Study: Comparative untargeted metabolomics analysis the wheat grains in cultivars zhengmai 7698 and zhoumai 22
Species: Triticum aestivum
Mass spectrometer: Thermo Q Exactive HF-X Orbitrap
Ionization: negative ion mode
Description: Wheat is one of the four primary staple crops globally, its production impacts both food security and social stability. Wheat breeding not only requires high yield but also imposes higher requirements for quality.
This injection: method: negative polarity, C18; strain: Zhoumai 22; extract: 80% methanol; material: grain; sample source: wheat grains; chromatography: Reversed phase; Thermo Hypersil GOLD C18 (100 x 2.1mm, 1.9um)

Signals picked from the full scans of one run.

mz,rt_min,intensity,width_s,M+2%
531.2453,5.50,1.7e6,9,-
449.1480,5.50,1.4e6,5,-
297.1011,5.50,1.3e6,4,-
267.0724,5.51,6.6e6,5,-
637.1783,5.51,6.4e6,4,-
479.2137,5.51,3.5e6,9,-
845.2512,5.51,3.5e6,4,-
357.1555,5.51,2.8e6,9,-
407.2538,5.51,1.8e6,9,-
333.1095,5.51,1.7e6,4,-
521.0893,5.51,1.6e6,3,-
393.2759,5.51,1.6e6,6,-
567.3032,5.51,1.3e6,8,-
805.2940,5.52,6.5e6,5,-
161.0811,5.52,5.5e6,5,-
225.1130,5.52,4.3e6,5,-
743.2564,5.52,3.7e6,5,-
331.0209,5.52,3.3e6,61,-
775.2824,5.52,3.3e6,5,-
241.1193,5.52,3.2e6,4,-
615.1703,5.52,3.0e6,5,-
817.2947,5.52,2.7e6,5,-
691.2344,5.52,2.5e6,4,-
529.2295,5.52,2.1e6,5,-
847.3037,5.52,2.1e6,5,-
207.0076,5.52,1.9e6,26,-
745.2717,5.52,1.6e6,6,-
471.1505,5.52,1.5e6,10,-
211.0972,5.53,4.9e6,4,-
181.0502,5.53,4.6e6,5,-
223.0193,5.53,3.4e6,36,-
451.0676,5.53,2.6e6,10,-
319.0941,5.53,2.4e6,6,-
171.0063,5.53,2.1e6,58,-
707.2579,5.53,1.7e6,4,-
803.2786,5.53,1.6e6,5,-
343.1192,5.53,1.5e6,3,-
238.0696,5.53,1.4e6,3,-
203.0921,5.53,1.4e6,4,-
381.1922,5.53,1.4e6,4,-
343.0826,5.53,1.4e6,4,-
130.0863,5.54,9.8e6,6,-
136.0156,5.54,7.8e6,4,-
563.1774,5.54,7.4e6,6,-
162.9977,5.54,7.0e6,18,-
250.9948,5.54,6.9e6,13,-
577.1569,5.54,5.6e6,5,-
245.0931,5.54,4.5e6,5,-
223.0974,5.54,3.4e6,5,-
409.2827,5.54,3.4e6,8,-
501.1971,5.54,2.0e6,4,-
230.1396,5.54,1.9e6,4,-
305.1238,5.54,1.8e6,4,-
197.0424,5.54,1.5e6,4,-
1213.3608,5.54,1.5e6,3,-
365.1818,5.55,7.0e6,5,-
237.0406,5.55,6.5e6,8,-
319.0855,5.55,5.0e6,5,-
227.1286,5.55,4.0e6,8,-
433.1508,5.55,3.5e6,6,-
113.0597,5.55,3.1e6,5,-
251.0925,5.55,2.4e6,4,-
163.0393,5.56,7.6e6,5,-
119.0491,5.56,3.1e6,4,-
745.2356,5.56,3.0e6,5,-
691.2640,5.56,1.5e6,8,-
207.1023,5.56,1.4e6,4,-
247.1187,5.56,1.3e6,5,-
399.0968,5.56,6.8e6,5,-
715.2253,5.56,6.3e6,5,-
221.0453,5.56,5.4e6,5,-
409.0758,5.56,4.1e6,4,-
268.0807,5.56,3.8e6,5,-
429.2132,5.56,3.3e6,15,-
378.1770,5.56,3.2e6,6,-
387.1099,5.56,3.2e6,6,-
134.0363,5.56,3.1e6,6,-
178.0265,5.56,3.0e6,5,-
643.2398,5.56,2.3e6,13,-
228.0876,5.56,2.2e6,5,-
206.0819,5.56,2.2e6,5,-
428.1562,5.56,2.1e6,4,-
641.2265,5.56,1.9e6,4,-
571.3245,5.56,1.4e6,4,-
210.0769,5.56,1.4e6,3,-
481.2299,5.56,1.4e6,5,-
535.1452,5.56,1.3e6,16,-
931.2882,5.56,1.3e6,4,-
165.0913,5.57,7.0e6,5,-
280.0827,5.57,4.9e6,5,-
299.0140,5.57,3.8e6,74,-
423.1878,5.57,3.6e6,5,-
401.0876,5.57,3.5e6,5,-
491.1200,5.57,2.6e6,5,-
133.0285,5.57,2.3e6,5,-
125.0597,5.57,2.0e6,4,-
135.0441,5.57,1.9e6,10,-
291.1452,5.57,1.8e6,4,-
735.2154,5.57,1.7e6,4,-
151.1119,5.57,1.7e6,3,-
149.0599,5.57,1.7e6,4,-
567.1876,5.57,1.5e6,4,-
585.1597,5.57,1.5e6,4,-
147.0806,5.58,8.4e6,5,-
158.0814,5.58,6.4e6,5,-
593.1520,5.58,5.1e6,5,-
357.0983,5.58,4.8e6,6,-
214.1081,5.58,2.5e6,5,-
354.1017,5.58,2.3e6,4,-
234.9834,5.58,2.0e6,9,-
363.1301,5.58,1.9e6,6,-
727.2614,5.58,1.8e6,7,-
175.0757,5.58,1.6e6,3,-
173.0964,5.58,1.6e6,2,-
389.0831,5.58,1.5e6,2,-
1273.3814,5.58,1.4e6,4,-
151.0756,5.58,1.4e6,4,-
302.0648,5.58,1.3e6,3,-
623.1625,5.59,6.8e6,4,-
471.1847,5.59,5.6e6,4,-
771.2517,5.59,5.0e6,6,-
385.0933,5.59,4.6e6,5,-
174.9977,5.59,4.2e6,17,-
146.9865,5.59,4.1e6,66,-
981.2650,5.59,3.6e6,4,-
685.2168,5.59,3.3e6,5,-
271.0207,5.59,3.3e6,36,-
1155.3940,5.59,2.6e6,5,-
705.2421,5.59,2.1e6,5,-
521.1305,5.59,1.7e6,4,-
137.0009,5.59,1.7e6,35,-
444.2609,5.59,1.6e6,11,-
487.0908,5.59,1.4e6,2,-
437.2761,5.60,8.1e6,6,-
741.2412,5.60,7.1e6,5,-
402.1854,5.60,6.9e6,9,-
469.1703,5.60,3.3e6,9,-
417.1197,5.60,3.3e6,5,-
613.3346,5.60,3.0e6,6,-
613.1546,5.60,2.8e6,5,-
519.1512,5.60,2.7e6,4,-
965.3089,5.60,2.5e6,6,-
192.0660,5.60,2.2e6,4,-
657.2197,5.60,2.2e6,4,-
405.2511,5.60,2.1e6,12,-
809.2660,5.60,2.0e6,4,-
1109.3505,5.60,2.0e6,5,-
1139.3623,5.60,1.9e6,4,-
657.3248,5.60,1.8e6,5,-
595.3239,5.60,1.7e6,8,-
763.2227,5.60,1.7e6,2,-
207.0658,5.60,1.6e6,5,-
159.0059,5.60,1.4e6,35,-
431.1352,5.60,1.4e6,3,-
1095.3697,5.60,1.3e6,4,-
257.0053,5.61,6.0e6,24,-
551.3081,5.61,5.3e6,22,-
317.0045,5.61,5.2e6,72,-
159.0655,5.61,5.1e6,5,-
437.1667,5.61,4.5e6,4,-
597.3394,5.61,4.0e6,7,-
597.1985,5.61,3.8e6,6,-
1327.3928,5.61,3.6e6,5,51
627.2089,5.61,1.9e6,5,-
392.1718,5.61,1.9e6,3,-
335.1715,5.61,1.8e6,6,-
471.1278,5.61,1.8e6,3,-
313.0314,5.61,1.8e6,32,-
239.1398,5.61,1.6e6,11,-
493.2295,5.61,1.6e6,8,-
929.2731,5.61,1.5e6,3,-
345.0376,5.61,1.3e6,24,-
641.3296,5.61,1.3e6,4,-
517.1388,5.62,4.1e6,5,-
215.0922,5.62,3.1e6,5,-
204.0662,5.62,2.5e6,4,-
435.2607,5.62,2.4e6,17,-
401.1243,5.62,2.4e6,6,-
757.2717,5.62,2.3e6,5,-
283.1186,5.62,2.1e6,6,-
439.1830,5.62,1.8e6,4,-
447.1666,5.62,1.7e6,4,-
269.1396,5.62,1.6e6,5,-
583.2194,5.62,1.6e6,7,-
180.0660,5.62,1.5e6,3,-
711.2303,5.62,1.4e6,5,-
801.2628,5.62,1.3e6,3,-
273.0168,5.63,8.7e6,20,-
443.1927,5.63,3.0e6,10,-
273.1345,5.63,1.4e6,4,-
467.1537,5.64,7.1e6,5,-
371.1348,5.64,6.0e6,5,-
188.9972,5.64,4.5e6,35,-
441.1171,5.64,4.3e6,5,-
236.9791,5.64,3.9e6,16,-
175.1121,5.64,3.1e6,6,-
329.1397,5.64,2.5e6,4,-
147.0442,5.64,2.3e6,5,-
435.1875,5.64,2.1e6,5,-
223.1449,5.64,2.1e6,12,-
502.2662,5.64,1.9e6,9,-
179.0345,5.64,1.6e6,5,-
1011.3520,5.64,1.4e6,4,-
274.9952,5.65,5.2e6,52,-
441.1768,5.65,4.2e6,5,-
371.1138,5.65,4.0e6,6,-
195.0631,5.65,3.3e6,4,-
353.1031,5.65,3.1e6,5,-
317.1607,5.65,2.9e6,5,-
177.0551,5.65,2.8e6,5,-
625.1933,5.65,2.4e6,5,-
421.1487,5.65,2.2e6,5,-
343.0824,5.65,1.9e6,5,-
311.1177,5.65,1.8e6,4,-
446.2765,5.65,1.4e6,14,-
579.3395,5.66,8.7e6,7,28
327.1240,5.66,4.1e6,5,-
389.2446,5.66,3.8e6,5,-
255.0260,5.66,3.6e6,31,-
623.3291,5.66,3.4e6,6,-
485.1667,5.66,3.2e6,5,-
319.1399,5.66,3.2e6,4,-
363.0271,5.66,2.6e6,65,-
557.3450,5.66,1.9e6,4,-
154.9917,5.67,6.7e6,32,-
599.3558,5.67,4.3e6,5,-
199.0583,5.67,2.5e6,5,-
407.2535,5.67,2.5e6,6,-
427.1591,5.67,2.5e6,5,-
777.2264,5.67,2.4e6,8,-
981.3402,5.67,2.4e6,6,-
595.1819,5.67,2.1e6,6,-
284.9809,5.67,2.0e6,21,-
443.1148,5.67,1.8e6,4,-
157.0862,5.67,1.7e6,4,-
891.3101,5.67,1.3e6,2,-
375.1272,5.68,9.7e6,5,-
265.0719,5.68,5.0e6,5,-
165.0549,5.68,2.9e6,5,-
603.3007,5.68,2.5e6,7,-
175.0395,5.68,2.4e6,5,-
198.9819,5.68,2.2e6,54,-
699.3805,5.68,2.2e6,9,-
547.2765,5.68,2.0e6,18,-
155.0115,5.68,1.4e6,6,-
217.1078,5.69,7.3e6,4,-
499.1827,5.69,4.6e6,5,-
819.2366,5.69,3.7e6,8,-
641.2254,5.69,3.1e6,5,-
583.3341,5.69,3.0e6,5,-
329.1232,5.69,2.9e6,8,-
373.2490,5.69,2.9e6,5,-
495.2451,5.69,2.8e6,6,-
809.3034,5.69,2.6e6,6,-
591.2454,5.69,2.5e6,6,-
239.0899,5.69,2.1e6,4,-
273.0352,5.69,2.0e6,4,-
613.2300,5.69,1.9e6,8,-
181.0864,5.69,1.8e6,6,-
160.0396,5.69,1.7e6,3,-
367.1186,5.69,1.5e6,4,-
287.0536,5.69,1.4e6,4,-
550.2957,5.69,1.4e6,14,-
377.0441,5.69,1.3e6,5,-
333.0594,5.69,1.3e6,3,-
215.1285,5.69,1.3e6,16,-
301.0720,5.70,9.6e6,5,-
139.0754,5.70,9.3e6,4,-
170.9867,5.70,8.0e6,57,-
429.1768,5.70,6.7e6,5,-
475.2188,5.70,6.4e6,5,-
137.0961,5.70,3.3e6,6,-
169.0072,5.70,3.2e6,22,-
361.2236,5.70,2.8e6,15,-
695.3507,5.70,2.3e6,18,-
433.1333,5.70,2.2e6,5,-
451.1588,5.70,1.8e6,4,-
251.0537,5.70,1.7e6,2,-
246.9834,5.70,1.7e6,30,-
581.2042,5.70,1.5e6,8,-
435.2248,5.70,1.4e6,19,-
693.3344,5.70,1.4e6,14,-
209.0789,5.70,1.4e6,2,-
497.2011,5.70,1.3e6,3,-
144.0445,5.71,7.3e6,4,-
299.1501,5.71,2.2e6,8,-
135.0805,5.71,2.2e6,4,-
431.3130,5.71,1.9e6,8,-
121.0648,5.71,1.8e6,5,-
807.2888,5.71,1.7e6,4,-
181.0501,5.71,1.4e6,3,-
341.1034,5.72,8.1e6,4,-
151.1119,5.72,3.5e6,4,-
263.0901,5.72,3.4e6,5,-
200.1287,5.72,2.7e6,4,-
135.0053,5.72,2.0e6,41,-
193.0868,5.72,1.8e6,4,-
453.0805,5.72,1.4e6,4,-
461.2402,5.72,1.3e6,6,-
207.0047,5.73,3.5e6,21,-
241.1080,5.73,2.7e6,5,-
611.2146,5.73,1.7e6,4,-
579.1877,5.73,1.4e6,3,-
359.2078,5.74,5.4e6,14,-
223.0609,5.74,5.0e6,5,-
309.1322,5.74,4.1e6,4,-
179.0118,5.74,2.3e6,53,-
207.0295,5.74,2.0e6,3,-
531.2458,5.74,1.6e6,4,-
321.1321,5.74,1.3e6,3,-
244.9852,5.75,9.7e6,9,-
116.9946,5.75,8.6e6,48,-
182.9869,5.75,6.3e6,36,-
171.0655,5.75,5.9e6,5,-
178.9920,5.75,5.2e6,29,-
279.0910,5.75,4.8e6,7,-
415.1975,5.75,4.0e6,9,-
225.0075,5.75,3.8e6,6,-
127.0754,5.75,2.9e6,5,-
371.0774,5.75,2.7e6,4,-
283.0201,5.75,2.7e6,49,-
203.1285,5.75,2.7e6,5,-
128.9954,5.75,2.7e6,55,-
437.2031,5.75,1.7e6,4,-
457.2082,5.75,1.7e6,10,-
358.2236,5.75,1.4e6,6,-
301.0107,5.76,5.4e6,47,-
202.9930,5.76,4.8e6,49,-
549.2923,5.76,4.1e6,19,-
319.1398,5.76,3.8e6,5,-
271.1553,5.76,3.1e6,8,-
303.0269,5.76,2.9e6,33,-
695.4019,5.76,2.3e6,5,-
231.1236,5.76,2.0e6,4,-
691.4073,5.76,1.9e6,4,-
621.2195,5.77,7.4e6,5,-
305.0229,5.77,6.1e6,29,-
577.3237,5.77,3.1e6,19,-
393.2134,5.77,3.0e6,8,-
331.1188,5.77,2.0e6,4,-
697.3660,5.77,2.0e6,21,-
217.0086,5.77,2.0e6,42,-
1253.2094,5.77,1.7e6,4,-
1253.5425,5.77,1.6e6,2,-
463.2559,5.77,1.5e6,8,-
230.9885,5.78,8.5e6,12,-
679.3553,5.78,7.4e6,12,-
723.3818,5.78,3.8e6,18,-
325.1083,5.78,2.8e6,5,-
1271.8811,5.78,2.4e6,4,-
387.1148,5.78,2.0e6,31,-
768.3750,5.78,1.6e6,18,-
187.0178,5.78,1.3e6,10,-
681.3710,5.79,8.7e6,18,-
198.9981,5.79,4.3e6,22,-
449.2030,5.79,3.5e6,9,-
244.1271,5.79,1.8e6,6,-
552.3114,5.79,1.5e6,19,-
701.3376,5.79,1.3e6,7,-
276.9915,5.80,9.9e6,25,-
375.1662,5.80,6.6e6,5,-
289.0111,5.80,6.1e6,42,-
349.0116,5.80,5.1e6,64,-
133.0648,5.80,3.6e6,5,-
175.0969,5.80,3.4e6,4,-
253.0100,5.80,3.3e6,42,-
677.3399,5.80,3.0e6,25,-
287.0322,5.80,2.9e6,28,-
263.1290,5.80,2.5e6,4,-
147.0053,5.80,2.1e6,33,-
373.0882,5.80,2.1e6,2,-
211.0182,5.80,2.0e6,41,-
355.0846,5.80,1.8e6,4,-
443.1539,5.80,1.7e6,3,-
493.2294,5.80,1.7e6,3,-
307.1165,5.81,6.6e6,4,-
138.0187,5.81,3.2e6,4,-
509.2605,5.81,1.9e6,6,-
279.0259,5.81,1.5e6,17,-
195.1385,5.82,5.7e6,4,-
315.0272,5.82,2.6e6,34,-
356.2080,5.82,2.5e6,4,-
407.2670,5.82,1.8e6,10,-
405.2132,5.82,1.5e6,5,-
319.0013,5.83,6.4e6,50,-
321.0171,5.83,6.0e6,39,-
248.9792,5.83,5.8e6,6,-
201.1128,5.83,4.9e6,6,-
271.0007,5.83,4.8e6,39,-
265.1056,5.83,4.6e6,8,-
234.9995,5.83,4.3e6,45,-
534.3006,5.83,3.8e6,20,-
221.0032,5.83,3.4e6,44,-
169.0863,5.83,2.5e6,4,-
193.0079,5.83,2.4e6,26,-
260.9796,5.83,2.4e6,33,-
575.3072,5.83,1.5e6,12,-
481.0317,5.83,1.5e6,5,-
345.0544,5.84,4.6e6,4,-
190.9925,5.84,3.8e6,35,-
